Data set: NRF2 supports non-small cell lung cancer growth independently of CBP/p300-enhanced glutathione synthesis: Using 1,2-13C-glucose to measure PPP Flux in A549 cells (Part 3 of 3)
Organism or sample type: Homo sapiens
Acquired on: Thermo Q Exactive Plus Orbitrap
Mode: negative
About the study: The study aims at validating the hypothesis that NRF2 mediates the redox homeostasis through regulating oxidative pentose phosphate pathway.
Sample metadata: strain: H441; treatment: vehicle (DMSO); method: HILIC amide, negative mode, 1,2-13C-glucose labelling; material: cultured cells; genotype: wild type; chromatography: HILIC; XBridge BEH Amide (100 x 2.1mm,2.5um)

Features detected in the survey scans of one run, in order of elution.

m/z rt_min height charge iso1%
141.016 1.71 5.0e6 - -
101.023 1.71 3.3e5 - -
65.013 1.73 2.0e6 - -
125.899 1.73 4.0e5 - -
122.975 1.73 1.6e6 - -
156.040 1.73 4.1e5 - -
61.017 1.74 4.7e6 - -
87.008 1.75 3.3e6 - -
125.899 1.75 3.9e5 - -
146.907 1.75 6.5e5 - -
65.013 1.76 2.4e6 - -
125.899 1.77 3.7e5 - -
132.867 1.78 4.7e5 - -
65.013 1.78 1.8e6 1 5
87.008 1.78 4.0e6 - -
168.066 1.79 1.1e6 - -
122.975 1.79 1.6e6 - -
84.008 1.79 3.8e5 - -
116.933 1.80 2.2e6 - -
117.928 1.80 9.8e5 - -
146.965 1.81 2.5e6 - -
92.022 1.81 4.2e5 - -
87.008 1.82 4.7e6 1 6
172.021 1.82 6.6e5 - -
248.846 1.82 3.5e5 - -
194.905 1.83 1.1e6 - -
316.035 1.83 4.9e5 - -
202.023 1.83 4.6e5 - -
147.976 1.83 3.2e5 - -
87.008 1.83 4.8e6 - -
141.016 1.83 4.4e6 - -
203.026 1.83 2.7e6 - -
117.928 1.83 1.3e6 1 7
174.996 1.83 6.4e5 - -
248.986 1.83 5.9e5 - -
114.933 1.83 5.8e5 - -
200.016 1.83 5.4e5 - -
248.963 1.83 4.5e5 - -
61.017 1.84 4.6e6 - -
82.953 1.84 8.0e5 - -
401.078 1.84 5.8e5 - -
65.013 1.86 1.8e6 - -
176.038 1.86 1.1e6 - -
119.016 1.86 7.2e5 - -
136.891 1.86 4.7e5 - -
125.899 1.86 3.3e5 - -
89.014 1.86 4.5e6 - -
116.933 1.86 2.3e6 - -
192.066 1.86 1.9e6 - -
134.894 1.86 1.6e6 - -
87.008 1.86 4.6e6 - -
134.046 1.86 1.6e6 1 7
99.008 1.86 4.7e5 - -
249.101 1.86 3.4e5 - -
165.019 1.87 7.3e5 - -
229.144 1.88 7.3e5 - -
141.016 1.89 4.4e6 - -
65.013 1.89 3.0e6 - -
248.984 1.89 4.8e5 - -
73.028 1.90 8.2e5 - -
125.096 1.90 3.7e5 - -
125.899 1.90 3.5e5 - -
122.975 1.91 1.8e6 - -
134.046 1.91 1.6e6 - -
427.256 1.91 1.1e6 - -
87.008 1.92 4.5e6 - -
125.899 1.92 4.2e5 - -
158.938 1.92 6.7e5 - -
248.846 1.92 3.5e5 - -
141.016 1.92 4.4e6 - -
89.014 1.92 4.1e6 - -
116.933 1.92 2.2e6 - -
481.223 1.92 6.2e5 1 27
87.008 1.93 4.2e6 - -
441.201 1.93 6.2e5 - -
422.241 1.93 3.4e5 - -
122.975 1.93 1.9e6 1 3
161.935 1.94 5.2e5 - -
123.901 1.94 1.3e6 - -
523.245 1.94 5.2e5 - -
457.165 1.95 2.2e6 1 30
470.248 1.95 8.1e5 - -
89.014 1.95 4.0e6 - -
109.040 1.95 3.5e5 - -
160.935 1.96 4.3e6 - -
160.911 1.96 1.1e6 - -
439.243 1.96 3.3e5 - -
61.987 1.96 2.4e6 - -
624.354 1.96 7.0e5 - -
591.362 1.96 5.3e5 - -
125.899 1.96 4.0e5 - -
233.103 1.97 1.5e6 1 13
249.102 1.97 3.1e5 - -
169.992 1.97 3.1e5 - -
134.046 1.97 1.8e6 - -
112.954 1.98 6.9e5 - -
116.927 1.98 2.2e6 - -
95.951 1.98 9.3e5 - -
98.024 1.98 8.2e5 - -
89.014 1.99 3.9e6 - -
82.953 1.99 5.3e5 - -
195.078 1.99 1.4e6 - -
255.099 1.99 4.1e5 - -
357.258 1.99 3.3e5 - -
193.071 1.99 3.2e5 - -
166.017 2.00 2.3e6 1 7
168.024 2.00 1.1e6 - -
65.013 2.00 2.0e6 - -
158.911 2.00 1.1e6 - -
524.265 2.00 5.6e5 - -
79.956 2.00 3.7e5 - -
61.017 2.01 4.8e6 - -
224.167 2.01 4.2e5 - -
526.272 2.01 3.1e5 - -
137.035 2.01 1.5e6 1 6
141.016 2.02 4.2e6 - -
134.046 2.02 1.8e6 - -
159.938 2.02 1.0e6 - -
222.161 2.02 4.4e5 1 21
93.045 2.02 3.1e5 - -
137.035 2.03 1.6e6 1 6
61.987 2.03 2.5e6 - -
141.016 2.04 4.3e6 - -
105.016 2.04 4.8e5 - -
123.901 2.04 2.3e6 - -
147.976 2.04 3.4e5 - -
116.933 2.05 1.8e6 - -
415.198 2.05 5.7e5 1 18
248.986 2.05 4.6e5 - -
61.017 2.05 4.7e6 - -
134.046 2.06 1.9e6 - -
231.055 2.06 4.3e5 - -
174.963 2.07 6.4e5 1 11
204.942 2.07 4.0e5 - -
123.901 2.08 3.1e6 - -
125.096 2.08 1.8e6 - -
258.138 2.08 1.0e6 1 13
260.145 2.08 9.8e5 1 11
152.939 2.08 7.7e5 - -
268.801 2.08 4.3e5 - -
238.913 2.08 3.9e5 - -
187.110 2.08 3.7e5 - -
248.847 2.08 3.4e5 - -
117.055 2.08 3.4e5 - -
564.342 2.08 2.5e6 1 32
125.899 2.08 1.2e6 - -
194.905 2.08 1.1e6 - -
699.492 2.08 4.9e5 - -
150.886 2.08 4.7e5 - -
266.804 2.08 4.3e5 - -
270.798 2.08 3.7e5 - -
224.068 2.08 4.7e5 - -
444.254 2.08 3.2e5 - -
294.032 2.09 6.4e5 - -
132.867 2.09 3.4e6 - -
258.055 2.09 2.2e6 1 12
339.229 2.09 1.2e6 1 23
128.009 2.09 3.6e5 - -
127.896 2.10 6.1e5 - -
169.833 2.11 1.4e6 - -
187.110 2.11 2.2e6 - -
142.123 2.11 1.5e6 1 12
137.891 2.11 5.4e5 - -
152.883 2.11 4.4e5 - -
346.872 2.12 4.1e6 - -
178.050 2.12 1.4e6 - -
373.234 2.12 9.4e5 1 17
168.102 2.12 6.6e5 - -
350.867 2.12 5.7e5 - -
153.868 2.12 5.3e5 - -
244.072 2.12 5.1e5 - -
135.894 2.12 1.8e6 - -
171.831 2.12 8.4e5 - -
268.117 2.12 5.5e5 - -
132.899 2.13 9.0e5 - -
446.768 2.13 4.0e5 - -
180.057 2.13 3.6e5 - -
348.870 2.14 3.0e6 - -
167.836 2.14 1.5e6 - -
188.120 2.14 1.3e6 - -
359.833 2.14 3.2e5 - -
123.901 2.15 3.2e6 - -
96.921 2.15 1.4e6 - -
137.891 2.15 5.8e5 - -
286.039 2.15 4.8e5 - -
79.956 2.15 3.6e5 - -
166.017 2.15 3.2e6 1 10
125.899 2.15 1.2e6 - -
357.835 2.15 7.4e5 - -
269.249 2.15 3.2e5 - -
134.046 2.15 1.8e6 - -
155.865 2.15 3.7e5 - -
158.938 2.16 1.6e6 - -
96.975 2.16 3.9e5 - -
248.844 2.16 3.2e5 - -
61.017 2.17 3.6e6 - -
134.046 2.17 2.0e6 - -
258.135 2.17 1.8e6 1 14
355.838 2.17 6.9e5 - -
186.033 2.17 6.1e5 - -
136.891 2.19 4.6e6 - -
136.862 2.19 1.4e6 - -
699.492 2.19 6.2e5 1 48
242.140 2.19 4.4e5 - -
125.899 2.20 1.0e6 - -
180.840 2.20 4.7e5 - -
384.251 2.21 4.7e6 1 21
420.228 2.21 5.0e5 1 21
213.017 2.21 3.4e5 - -
116.927 2.21 1.5e6 - -
329.208 2.21 3.8e5 - -
216.124 2.22 6.2e5 1 11
215.129 2.23 7.1e5 1 13
134.864 2.23 3.3e6 - -
134.046 2.23 1.7e6 - -
249.100 2.23 3.6e5 - -
273.128 2.24 4.0e6 - -
166.017 2.24 3.2e6 - -
413.241 2.25 6.0e5 - -
274.132 2.25 5.4e5 - -
173.967 2.26 3.0e5 - -
61.017 2.27 3.0e6 - -
279.039 2.28 3.8e6 - -
281.036 2.28 1.2e6 - -
243.062 2.28 6.4e5 - -
238.913 2.28 4.7e5 - -
247.032 2.28 4.3e5 - -
266.998 2.28 3.8e5 - -
252.069 2.28 3.3e5 - -
132.899 2.28 7.8e5 - -
245.034 2.29 1.1e6 - -
164.983 2.29 3.7e5 - -
241.965 2.29 3.6e5 - -
176.961 2.29 4.6e5 - -
122.975 2.30 1.1e6 - -
280.043 2.30 5.8e5 - -
112.050 2.30 1.3e6 - -
258.135 2.30 1.0e6 1 14
111.080 2.31 3.5e5 - -
325.214 2.31 2.0e6 1 17
134.046 2.31 1.6e6 - -
174.964 2.31 1.1e6 - -
250.072 2.31 8.7e5 - -
207.029 2.31 6.1e5 - -
514.350 2.32 2.0e6 1 29
116.927 2.32 1.2e6 - -
176.843 2.32 7.9e5 - -
168.066 2.32 5.1e5 - -
361.190 2.32 3.5e5 - -
84.950 2.32 3.2e5 - -
82.953 2.32 8.7e5 - -
178.840 2.32 4.0e5 - -
550.327 2.32 3.3e5 1 33
249.977 2.33 1.6e6 - -
194.905 2.33 8.5e5 - -
148.027 2.33 6.6e5 - -
324.086 2.33 3.1e5 - -
96.921 2.34 1.6e6 - -
135.970 2.34 9.8e5 - -
137.986 2.34 7.7e5 - -
278.938 2.34 7.0e5 - -
259.095 2.34 3.2e5 - -
112.050 2.35 1.5e6 1 6
125.899 2.35 7.7e5 - -
242.961 2.35 6.0e5 - -
711.493 2.35 4.3e5 1 37
178.843 2.36 6.0e5 - -
302.066 2.36 5.1e5 - -
303.013 2.36 9.7e5 - -
137.986 2.36 8.1e5 - -
275.036 2.36 4.1e5 - -
192.061 2.36 3.6e5 - -
190.054 2.36 1.6e6 - -
96.968 2.36 1.0e6 - -
125.899 2.37 7.0e5 - -
280.935 2.37 3.2e5 - -
305.010 2.37 3.9e5 - -
61.987 2.38 1.4e6 - -
158.020 2.38 1.1e6 1 6
254.023 2.38 7.0e5 - -
115.014 2.38 5.4e5 - -
236.928 2.38 3.6e5 - -
134.046 2.38 1.5e6 - -
275.982 2.38 4.0e5 - -
228.124 2.39 4.9e5 - -
210.931 2.40 5.3e5 - -
208.934 2.40 1.3e6 - -
249.970 2.40 5.4e5 - -
277.942 2.40 3.6e5 - -
281.055 2.41 6.1e5 - -
186.025 2.42 4.2e5 - -
302.928 2.43 4.4e5 - -
248.960 2.43 4.9e5 - -
162.041 2.44 1.1e6 1 8
331.919 2.44 4.7e5 - -
380.906 2.44 3.2e5 - -
65.013 2.44 1.6e6 - -
134.046 2.44 1.3e6 - -
61.987 2.44 1.3e6 - -
249.099 2.44 3.6e5 - -
253.942 2.45 5.5e5 - -
329.923 2.45 4.8e5 - -
234.931 2.46 7.8e5 - -
96.921 2.46 1.4e6 - -
248.985 2.46 5.1e5 - -
314.905 2.46 3.8e5 - -
197.957 2.47 1.8e6 - -
123.901 2.47 1.5e6 - -
199.953 2.47 7.7e5 - -
248.987 2.47 5.5e5 - -
471.943 2.47 3.9e5 - -
252.942 2.47 2.6e6 - -
330.919 2.47 1.7e6 - -
61.987 2.47 1.2e6 - -
254.939 2.47 1.0e6 - -
251.945 2.47 7.2e5 - -
248.963 2.47 4.6e5 - -
356.916 2.47 4.2e5 - -
194.040 2.48 6.5e5 - -
278.975 2.48 5.9e5 - -
200.951 2.48 5.0e5 - -
332.916 2.49 6.9e5 - -
248.847 2.49 3.7e5 - -
173.045 2.50 3.1e5 - -
210.071 2.50 4.8e5 - -
125.899 2.51 4.2e5 - -
257.939 2.52 2.0e6 - -
208.074 2.52 1.4e6 1 10
134.046 2.52 1.2e6 - -
259.936 2.52 6.5e5 - -
61.987 2.52 1.1e6 - -
300.968 2.52 3.6e5 - -
192.033 2.53 1.1e6 1 12
312.909 2.54 8.6e5 - -
124.990 2.54 7.2e5 - -
96.921 2.54 1.3e6 - -
137.986 2.54 4.9e5 - -
197.807 2.55 5.0e5 - -
276.978 2.56 1.4e6 - -
134.046 2.56 1.2e6 - -
222.990 2.56 4.1e5 - -
170.083 2.56 3.1e5 - -
61.987 2.57 1.2e6 - -
135.970 2.57 6.0e5 - -
201.113 2.57 4.1e5 - -
276.932 2.58 7.1e5 - -
125.899 2.58 4.4e5 - -
96.921 2.59 1.3e6 - -
158.033 2.59 3.6e5 - -
195.010 2.61 4.3e5 - -
158.033 2.61 3.7e5 - -
97.003 2.61 1.6e6 1 4
134.046 2.62 1.3e6 - -
328.998 2.62 3.7e5 - -
60.016 2.63 4.7e6 - -
114.030 2.63 2.8e6 1 4
193.013 2.63 1.2e6 - -
163.006 2.63 5.4e5 - -
125.899 2.63 4.2e5 - -
61.017 2.63 1.8e6 - -
224.028 2.63 1.3e6 - -
207.013 2.64 8.7e5 - -
215.023 2.64 6.5e5 - -
61.017 2.64 1.9e6 - -
157.027 2.64 5.9e5 - -
147.046 2.64 3.8e5 - -
251.094 2.64 3.5e5 - -
122.975 2.65 4.7e5 - -
60.016 2.66 4.2e6 - -
134.046 2.66 1.3e6 - -
65.013 2.66 1.1e6 - -
202.108 2.66 3.4e5 - -
125.899 2.67 3.2e5 - -
195.810 2.67 4.4e5 - -
61.017 2.68 1.9e6 - -
125.899 2.70 3.9e5 - -
249.101 2.70 3.1e5 - -
96.921 2.73 1.4e6 - -
60.016 2.73 4.2e6 - -
257.925 2.73 5.0e5 - -
125.899 2.73 4.1e5 - -
298.070 2.73 3.9e5 1 26
96.921 2.74 1.5e6 - -
134.046 2.74 1.5e6 - -
128.034 2.76 1.7e6 - -
96.921 2.76 1.4e6 - -
60.016 2.77 3.9e6 1 2
259.921 2.77 3.2e5 - -
128.034 2.79 2.0e6 - -
125.899 2.79 3.5e5 - -
96.968 2.80 1.7e6 - -
61.017 2.80 1.6e6 1 3
61.987 2.80 1.0e6 - -
158.081 2.80 5.4e5 - -
230.140 2.81 9.5e5 1 15
201.053 2.81 4.3e5 - -
329.208 2.82 6.1e5 1 21
134.046 2.83 1.5e6 - -
60.016 2.83 3.9e6 - -
258.921 2.83 1.6e6 - -
